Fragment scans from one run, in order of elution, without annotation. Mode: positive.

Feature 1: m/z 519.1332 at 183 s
147.0631 8
159.0642 16
281.0391 79
281.0603 48
326.9622 26
381.3171 19
382.3072 19
502.3309 29
503.1163 84
519.1356 100

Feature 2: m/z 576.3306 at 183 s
119.0844 15
119.1113 2
206.0822 5
263.1159 2
263.1323 7
279.1584 4
280.1588 7
307.1082 7
397.1960 19
411.1773 5
433.1605 5
522.4288 9
531.2725 100
540.4506 17
558.4460 33
558.4995 5
576.3358 72

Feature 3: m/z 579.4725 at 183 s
59.0621 2
301.1406 100
561.4742 3
561.5013 4

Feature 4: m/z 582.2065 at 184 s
371.1047 15
565.3918 11
582.1996 100

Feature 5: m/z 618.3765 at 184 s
74.0979 1
88.1124 17
337.2387 10
338.2435 2
340.2452 2
435.1633 3
531.2627 3
531.2809 3
545.2759 5
573.2950 7
616.5326 5
618.3781 100

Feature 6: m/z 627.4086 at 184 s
59.0599 7
203.1377 2
219.1744 96
349.2864 4
433.4000 3
434.3613 6
610.3963 5
610.4184 9
627.4151 100

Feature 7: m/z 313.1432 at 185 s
59.0637 4
69.0695 2
83.0825 2
91.0556 77
95.0875 3
121.0301 4
149.0237 100
205.0852 36
239.0725 8
281.2538 22
313.1395 37

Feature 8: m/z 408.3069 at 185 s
71.0857 5
81.0176 7
89.0625 5
113.1300 4
130.1631 14
137.0818 3
149.0228 100
167.0350 8
178.1233 12
195.1158 9
206.1467 5
220.1561 14
221.1738 43
250.1774 51
251.0513 6
266.1668 14
279.1518 23
362.3117 6
391.2851 98
391.3393 4
406.2964 12

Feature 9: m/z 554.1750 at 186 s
207.0314 9
223.0625 19
265.0132 2
266.9958 11
281.0510 19
297.0828 7
315.0917 3
355.0688 56
371.1007 100
420.1724 2
429.0883 3
445.1237 5
519.1392 5
537.1437 5
554.1771 30

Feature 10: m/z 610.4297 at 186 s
151.0739 21
175.0741 2
217.0835 1
327.1132 2
417.3719 59
441.3764 3
482.3789 9
557.3842 16
593.3834 4
593.4208 1
593.4771 2
610.4283 100

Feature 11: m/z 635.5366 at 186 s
59.0617 32
59.0731 5
71.0881 4
133.0883 8
279.1595 7
337.2279 4
355.1923 4
355.2181 100
573.2601 11
618.4373 61

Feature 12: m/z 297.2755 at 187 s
55.0580 2
57.0735 4
59.0660 2
95.0860 2
109.1007 2
121.0306 8
149.0233 89
150.0261 100
153.1230 3
177.1595 3
205.0867 7
206.0881 16
223.0918 2
247.2455 5
261.2275 4
265.2521 5
279.1657 4
279.2294 2
279.2614 8
279.2826 3
280.1623 48
297.2779 15

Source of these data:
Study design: Lipidomics of HuH-7_Lok liver cells with stable overexpression of NAFLD-associated genes (TM6SF2 wild type and E167K variant) or antisense knockdown, grown in delipidated serum medium and loaded with oleic acid. The design compares variant and wild-type overexpression with vector controls, and knockdown with scrambled controls.
Method: positive mode QTOF
Run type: pooled QC
Study: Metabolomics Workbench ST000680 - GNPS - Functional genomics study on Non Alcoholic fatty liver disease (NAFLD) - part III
